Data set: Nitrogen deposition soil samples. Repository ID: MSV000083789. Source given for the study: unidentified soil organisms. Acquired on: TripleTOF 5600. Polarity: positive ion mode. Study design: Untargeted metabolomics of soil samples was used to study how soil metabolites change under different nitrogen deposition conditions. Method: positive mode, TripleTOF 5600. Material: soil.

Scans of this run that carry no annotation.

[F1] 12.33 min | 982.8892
384.325:19 401.358:25 665.596:100 667.614:13 667.643:6 683.604:13 923.823:8 947.842:15 964.884:5 965.863:92

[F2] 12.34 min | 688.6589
105.069:7 386.343:19 387.344:49 388.346:32 404.375:15 405.363:7 405.380:8 670.622:13 670.652:6 671.632:100

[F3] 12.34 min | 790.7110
122.096:100 387.342:80 665.613:30 683.599:91 688.631:42 688.659:30 701.592:38 701.619:31 723.594:23 790.719:77

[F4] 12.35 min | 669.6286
105.070:12 204.136:1 247.243:2 265.252:1 294.271:2 358.306:2 386.339:100 387.356:1 403.366:29 669.624:57

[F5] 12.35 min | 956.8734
384.322:25 386.342:19 401.352:22 403.373:4 665.552:11 665.601:100 921.811:13 921.874:6 939.809:26 939.848:71

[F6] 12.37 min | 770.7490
100.115:9 102.128:100 386.339:53 386.373:5 403.368:13 649.695:6 666.616:7 669.628:17 671.629:17 714.693:13

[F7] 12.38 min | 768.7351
100.113:14 105.072:2 386.339:41 403.368:18 523.471:2 579.540:2 669.627:67 673.640:4 681.643:2 768.730:100

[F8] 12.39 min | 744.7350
105.070:4 355.299:5 384.329:21 386.340:36 401.352:15 403.371:17 667.607:100 681.583:6 685.622:32 699.599:4

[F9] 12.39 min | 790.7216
122.097:100 386.340:24 401.353:17 665.600:26 701.596:13 701.623:19 705.598:11 723.603:20 774.378:11 790.716:18

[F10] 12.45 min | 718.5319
105.070:2 131.085:2 355.299:4 367.299:2 384.326:41 401.352:33 665.595:100 683.604:22 701.617:48

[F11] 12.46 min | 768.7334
100.111:13 102.131:7 386.347:28 403.374:31 645.655:7 669.638:40 681.633:15 723.583:28 723.610:10 768.736:100

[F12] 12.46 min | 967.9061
384.320:28 386.345:20 401.353:29 403.369:9 665.597:96 666.589:12 667.612:100 668.632:24 922.878:12 949.847:28

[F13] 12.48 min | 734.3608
173.084:34 227.115:31 401.346:51 663.590:76 667.590:43 681.566:40 681.590:100 681.642:47 717.326:75 717.594:72

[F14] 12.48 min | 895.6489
116.968:9 195.037:100 384.328:16 401.349:7 665.589:29 665.614:13 683.605:7 701.616:52 725.600:3 895.639:52

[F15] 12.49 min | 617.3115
71.086:2 89.062:1 133.080:1 177.105:1 237.085:3 497.203:6 600.443:2 600.471:2 617.310:100

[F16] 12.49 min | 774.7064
74.098:27 384.322:19 401.350:17 665.570:13 665.603:57 693.634:14 697.630:15 701.617:52 729.663:15 774.704:100

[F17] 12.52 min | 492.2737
105.069:39 107.049:50 121.064:21 133.065:63 145.064:44 159.081:28 163.075:100 189.091:28 325.149:19 457.199:19

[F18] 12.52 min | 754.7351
74.099:8 381.387:18 414.367:6 645.622:57 645.664:8 663.603:10 663.638:17 681.650:100 681.702:8 709.676:13

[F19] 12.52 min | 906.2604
207.032:3 221.084:10 266.999:4 281.052:12 295.102:4 341.019:15 355.069:34 415.042:4 429.089:40 906.255:100

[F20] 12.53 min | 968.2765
80.050:100 384.325:17 386.344:14 401.350:12 666.610:13 667.599:34 668.617:35 705.582:16 949.852:13 950.884:11

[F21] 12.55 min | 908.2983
221.084:31 281.050:39 341.017:45 343.015:27 355.070:70 356.071:43 357.068:49 429.086:100 430.091:62 431.087:89

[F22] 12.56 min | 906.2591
207.031:4 221.082:10 266.997:3 281.049:11 295.101:3 341.015:21 355.068:31 429.085:44 503.107:3 906.257:100

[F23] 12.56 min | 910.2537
341.021:12 355.071:12 356.068:9 357.069:17 429.088:9 430.092:7 431.089:15 432.092:9 433.084:7 910.254:100

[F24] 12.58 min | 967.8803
80.051:2 384.326:13 386.342:16 401.352:14 403.367:13 665.593:4 667.611:100 668.617:2 949.861:21 967.874:90

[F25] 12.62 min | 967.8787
384.325:14 386.341:18 401.351:15 403.368:14 665.596:2 667.611:100 668.617:2 949.866:16 967.878:81

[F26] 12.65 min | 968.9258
384.326:11 386.341:13 387.346:9 401.352:12 402.354:8 403.370:10 404.371:8 667.613:42 668.615:100 950.863:27

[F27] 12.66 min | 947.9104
364.358:2 366.369:1 381.387:6 383.396:5 645.628:3 647.641:89 648.629:1 929.846:1 929.902:14 947.909:100

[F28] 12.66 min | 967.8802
384.329:15 386.343:20 401.354:15 403.368:14 647.634:2 665.601:3 667.612:100 668.611:2 949.866:19 967.878:77

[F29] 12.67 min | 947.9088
100.113:1 364.357:2 366.372:2 381.384:6 383.400:6 645.625:2 647.643:83 929.901:11 947.910:100

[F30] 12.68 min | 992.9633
366.371:2 381.386:3 383.397:3 647.638:64 692.603:1 929.861:2 929.903:9 947.906:100 948.907:3 992.957:2

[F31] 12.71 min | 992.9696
366.372:2 381.382:2 383.395:2 645.626:2 647.644:57 929.875:3 929.899:5 929.939:2 947.901:100 948.894:2

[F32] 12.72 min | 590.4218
89.061:9 133.085:9 155.069:10 173.080:27 247.207:9 373.183:21 483.225:8 573.293:100 573.400:39 590.422:64

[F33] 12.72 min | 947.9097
100.113:1 364.355:2 366.375:2 381.386:6 383.400:6 645.634:3 647.642:82 648.649:1 929.899:10 947.907:100

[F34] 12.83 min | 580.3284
46.069:13 100.115:2 580.332:100

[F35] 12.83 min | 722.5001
247.214:18 291.225:27 380.384:8 607.382:19 645.629:10 649.647:10 663.455:30 663.656:45 669.605:81 722.495:100

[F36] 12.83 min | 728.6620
384.332:37 386.337:44 386.356:19 403.368:29 647.627:31 665.597:51 669.623:100 683.589:28 683.659:46 723.604:26

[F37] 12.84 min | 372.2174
43.057:2 60.083:100 73.030:24 89.061:3 105.067:9 133.082:10 205.075:17 211.136:8 268.002:5

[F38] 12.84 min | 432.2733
60.084:100 89.063:12 107.085:3 119.086:25 133.088:15 135.080:23 432.279:5

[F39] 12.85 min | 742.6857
384.325:52 646.643:35 647.615:61 647.643:93 665.592:100 667.639:36 683.597:30 683.640:51 683.663:30 697.649:51

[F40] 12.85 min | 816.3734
107.049:4 133.066:3 163.074:9 622.629:3 646.470:3 665.586:3 681.653:3 763.315:5 781.336:10 816.373:100

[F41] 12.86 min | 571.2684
89.058:10 107.050:76 133.066:33 147.066:19 181.086:39 195.031:29 281.056:96 571.275:100

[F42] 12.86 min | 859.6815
116.968:3 158.154:18 195.034:21 364.346:7 366.387:3 381.371:11 383.401:17 647.651:100 665.647:69 723.620:7

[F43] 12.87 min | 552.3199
105.071:13 107.050:32 121.065:16 133.065:52 145.065:33 147.080:24 159.081:12 163.076:100 189.091:13 325.143:16

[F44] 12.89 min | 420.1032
73.065:38 80.050:38 107.048:20 107.968:35 133.063:49 149.020:28 163.073:89 171.138:33 335.117:43 335.132:100

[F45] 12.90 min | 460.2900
60.085:8 94.068:7 100.112:2 119.083:2 213.100:14 255.148:8 297.199:72 339.250:33 381.287:100 381.321:10

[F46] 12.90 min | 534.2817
60.083:21 101.063:11 102.128:8 111.042:6 155.068:33 173.082:58 517.226:100 517.248:19 517.262:7 534.279:67

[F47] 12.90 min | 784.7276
100.113:11 122.095:9 386.344:23 386.367:12 401.352:19 667.607:100 667.642:29 668.617:16 685.625:54 784.718:28

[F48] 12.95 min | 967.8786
384.327:22 386.347:3 401.350:28 403.368:3 665.598:87 667.611:16 683.603:7 949.837:3 949.869:10 967.879:100

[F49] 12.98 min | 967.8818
384.326:21 401.353:33 402.355:2 665.594:100 667.610:10 683.595:7 683.626:7 949.840:8 949.871:12 967.877:90

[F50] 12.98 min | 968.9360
384.326:23 385.329:12 401.352:25 402.355:14 665.593:52 666.598:100 668.613:9 683.605:8 684.612:10 950.869:18

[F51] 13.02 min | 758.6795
74.097:77 281.044:54 384.332:70 401.343:47 401.358:47 503.102:53 667.607:100 685.628:73 695.635:68 695.665:68

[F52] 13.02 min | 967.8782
367.299:3 384.327:24 401.350:30 665.597:100 666.593:2 667.615:7 683.606:12 683.638:2 949.869:18 967.879:92

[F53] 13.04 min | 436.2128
60.086:21 87.045:63 107.050:21 145.069:78 149.024:58 163.072:100 194.081:19 239.106:32 401.171:14 401.185:27

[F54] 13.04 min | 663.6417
100.112:12 364.360:6 381.378:59 495.274:10 584.428:4 607.396:34 645.612:12 645.646:100 645.684:4 663.634:62

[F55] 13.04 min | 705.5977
384.326:5 387.330:4 388.352:5 401.348:4 404.367:5 669.598:10 670.639:16 688.606:8 688.648:7 705.596:100

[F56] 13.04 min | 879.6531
116.968:16 134.976:6 152.987:5 195.036:100 384.335:4 667.600:12 667.630:14 705.589:10 705.637:15 879.641:17

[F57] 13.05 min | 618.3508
46.068:14 129.057:81 183.097:41 191.146:85 195.032:14 529.271:47 573.377:49 601.346:100

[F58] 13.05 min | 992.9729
381.384:6 645.630:36 647.636:7 663.605:5 663.631:5 929.893:17 947.906:100

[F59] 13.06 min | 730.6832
384.328:23 386.343:34 401.355:15 403.368:14 667.613:100 671.660:6 685.588:7 685.623:25 723.598:96 730.687:16

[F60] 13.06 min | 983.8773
384.325:20 401.356:25 665.597:99 683.586:6 947.803:6 947.853:6 965.847:29 965.889:12 967.915:9 983.877:100

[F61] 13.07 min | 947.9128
364.352:2 381.385:8 645.580:1 645.626:54 645.690:3 647.639:7 663.640:14 929.855:3 929.906:9 947.910:100

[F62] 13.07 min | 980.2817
221.086:9 281.052:15 341.022:10 355.070:21 381.379:5 415.043:7 429.088:21 503.107:17 645.635:11 980.272:100

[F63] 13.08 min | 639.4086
105.073:1 283.266:1 358.302:7 365.370:5 384.336:10 401.346:3 621.587:2 621.619:22 639.405:100

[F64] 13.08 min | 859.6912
158.155:24 159.153:6 195.038:29 383.395:17 647.635:100 647.666:7 665.657:84 701.587:8 723.568:8 723.621:8

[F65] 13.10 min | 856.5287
133.104:14 261.228:33 335.262:100 561.265:41 561.289:7 595.456:15 595.498:72 613.449:35 613.474:46

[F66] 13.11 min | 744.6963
384.324:16 386.340:28 401.355:19 403.369:16 660.276:4 663.583:3 667.616:100 685.621:35 699.652:4 744.700:17

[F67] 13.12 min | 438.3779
91.056:61 105.071:36 107.049:61 133.065:94 163.074:71 181.084:43 353.133:100 353.160:20 354.141:20 421.344:18

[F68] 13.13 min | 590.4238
155.067:5 173.083:16 201.114:4 291.228:16 334.228:7 373.181:16 573.290:100 573.373:17 573.394:17 590.415:22

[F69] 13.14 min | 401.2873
73.029:2 111.045:2 122.106:5 401.286:100

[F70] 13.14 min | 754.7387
74.099:5 100.114:2 364.267:1 381.388:8 645.631:80 663.642:37 673.676:17 681.638:100 695.635:2

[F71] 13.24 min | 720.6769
384.328:10 385.328:20 386.330:14 401.346:7 402.357:17 403.360:14 667.605:100 685.599:10 685.626:13 703.618:52

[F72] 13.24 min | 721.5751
385.332:16 386.334:9 402.354:14 666.612:10 667.596:18 668.608:100 686.619:12 703.635:9 704.614:28 704.645:16

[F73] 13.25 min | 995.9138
384.329:12 401.344:11 414.376:12 431.398:16 667.610:7 695.641:79 977.854:4 977.895:11 977.929:6 995.907:100

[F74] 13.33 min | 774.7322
74.098:53 384.327:42 401.352:41 665.598:100 667.620:16 683.589:18 683.618:18 701.614:82 729.654:21 774.730:38

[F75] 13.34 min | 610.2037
73.048:7 147.066:7 221.086:19 266.999:26 281.051:22 326.967:6 355.068:100 400.983:12 415.035:5 489.055:3

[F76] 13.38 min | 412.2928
59.051:3 60.085:3 74.102:4 80.052:4 83.087:25 87.047:5 89.062:4 100.112:100 117.089:7 395.262:7

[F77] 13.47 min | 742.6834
382.384:22 384.325:34 401.351:31 495.489:16 647.635:87 665.590:73 665.628:41 683.591:17 683.656:100 742.677:19

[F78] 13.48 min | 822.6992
122.096:100 147.079:12 158.152:16 433.249:5 665.601:79 701.634:34

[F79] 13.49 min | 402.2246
46.068:39 74.099:25 80.052:47 86.095:27 90.091:91 129.051:44 133.065:100 145.065:23 156.964:60 163.080:98

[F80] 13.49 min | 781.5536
381.379:6 382.387:4 646.615:9 646.644:5 646.677:6 664.630:4 682.622:4 682.657:15 723.597:100 781.554:20

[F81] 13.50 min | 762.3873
385.325:24 386.328:17 401.350:21 402.355:23 666.587:18 667.608:100 685.615:25 703.624:76 745.355:30 762.385:17

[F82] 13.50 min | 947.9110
381.375:10 497.188:9 645.625:38 645.663:18 647.643:68 663.619:15 663.644:8 667.581:19 929.897:42 947.924:100

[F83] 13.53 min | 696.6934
100.116:13 338.349:12 355.366:32 381.384:18 515.187:13 524.517:24 619.617:100 637.619:74 651.646:16 665.645:46

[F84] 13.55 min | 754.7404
353.135:10 364.355:17 381.385:44 645.627:97 663.638:29 663.662:20 673.645:7 681.651:100 709.668:20 737.667:6

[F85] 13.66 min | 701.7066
105.070:3 117.070:2 131.086:3 355.300:7 367.300:3 384.326:52 401.353:40 665.596:100 666.600:6 683.607:21

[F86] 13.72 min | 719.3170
356.302:3 384.327:18 385.330:24 401.352:18 402.356:19 665.597:8 666.600:100 684.607:25 702.618:57 719.319:8

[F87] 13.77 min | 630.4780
89.060:13 133.088:13 161.123:15 221.134:14 287.255:11 358.304:18 358.319:15 613.460:65 613.575:10 630.484:100

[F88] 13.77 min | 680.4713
381.389:16 495.263:22 495.283:19 551.316:14 551.338:17 607.405:51 644.620:25 645.630:17 663.457:100 680.463:30

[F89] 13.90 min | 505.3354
80.051:3 107.965:3 174.134:3 175.129:3 240.159:1 250.896:2 335.119:15 335.135:5 446.230:4 505.330:100

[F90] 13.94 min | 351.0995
79.053:2 80.949:1 82.942:2 90.091:2 101.059:3 162.113:5 180.892:3 180.903:1 183.105:3 351.099:100

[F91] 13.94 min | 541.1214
283.047:8 508.099:3 541.119:100

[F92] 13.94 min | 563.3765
155.067:4 276.230:20 282.285:17 318.290:16 360.324:36 427.197:9 546.247:7 563.372:100

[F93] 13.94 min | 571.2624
163.077:2 164.926:2 181.083:13 335.134:3 503.246:10 571.262:100

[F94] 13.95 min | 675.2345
358.305:11 359.317:28 375.341:20 385.324:7 401.333:10 409.196:3 640.580:56 658.605:29 658.636:5 675.233:100

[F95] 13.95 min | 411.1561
71.085:9 80.950:14 108.080:11 181.086:7 217.015:43 353.136:100 353.155:30

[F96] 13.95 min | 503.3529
113.109:11 122.099:7 380.293:4 503.354:100

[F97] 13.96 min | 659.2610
260.927:5 359.326:7 387.354:9 402.360:6 403.360:5 529.181:9 529.210:5 641.586:8 642.604:25 659.262:100

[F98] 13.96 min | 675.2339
358.311:13 359.308:17 376.338:7 384.325:8 385.308:3 385.333:5 640.579:37 640.609:10 658.600:14 675.231:100

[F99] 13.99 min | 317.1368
81.071:100 86.098:52

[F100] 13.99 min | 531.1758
90.976:1 107.050:1 121.066:2 395.188:65 413.191:1 531.182:100

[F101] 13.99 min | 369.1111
101.061:100

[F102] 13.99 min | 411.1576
80.048:2 80.951:8 217.027:19 240.147:6 343.245:8 353.137:18 353.155:3 394.327:8 411.153:100

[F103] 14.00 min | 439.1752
80.051:30 90.976:6 164.078:6 276.215:7 276.230:23 318.284:13 354.136:5 360.334:25 371.148:17 439.177:100

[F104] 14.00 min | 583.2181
101.056:2 413.187:4 515.193:13 515.223:13 583.213:100

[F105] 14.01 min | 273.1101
125.097:53 146.911:100

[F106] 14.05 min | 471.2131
80.049:11 80.946:2 81.050:5 87.046:2 89.058:2 229.080:2 335.123:15 413.183:15 454.339:2 471.212:100

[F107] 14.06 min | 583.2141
195.031:3 498.202:5 515.203:18 583.212:100

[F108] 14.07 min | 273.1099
146.911:22 256.262:100

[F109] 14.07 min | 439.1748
80.051:20 91.056:4 107.049:5 133.063:4 276.228:9 318.288:4 354.132:7 360.329:14 371.155:9 439.175:100

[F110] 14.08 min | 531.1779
121.071:2 395.185:37 531.175:100

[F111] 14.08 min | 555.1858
80.051:25 81.055:6 108.052:4 242.921:8 311.121:9 324.135:9 396.184:8 418.172:30 497.190:8 555.189:100

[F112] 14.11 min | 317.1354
317.126:100 317.159:5 317.190:37 317.204:17

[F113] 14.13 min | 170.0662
66.021:13 68.984:100 84.963:3 85.033:4 86.994:25 87.973:3 96.939:2 110.010:20 129.041:3 140.915:1

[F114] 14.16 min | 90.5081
40.022:2 41.031:4 49.989:6 56.966:4 57.936:100 69.993:2 81.939:2 81.958:2 83.938:19 84.946:6

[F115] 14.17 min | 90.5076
40.022:2 41.027:4 42.036:2 49.988:4 56.966:5 57.936:100 74.938:3 81.939:5 83.938:17 84.944:4

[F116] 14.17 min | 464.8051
140.916:12 186.925:12 198.943:15 204.886:10 214.917:100 230.878:9 240.842:7 334.855:9 344.873:23 464.806:10

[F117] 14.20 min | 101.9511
41.042:22 42.038:49 43.022:78 43.058:41 55.960:100 60.047:70 71.953:90 72.937:34 73.939:25 101.950:38

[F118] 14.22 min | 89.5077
42.036:1 43.020:1 55.937:33 68.995:3 71.933:4 72.938:10 78.000:2 81.938:100 82.939:5 82.997:4
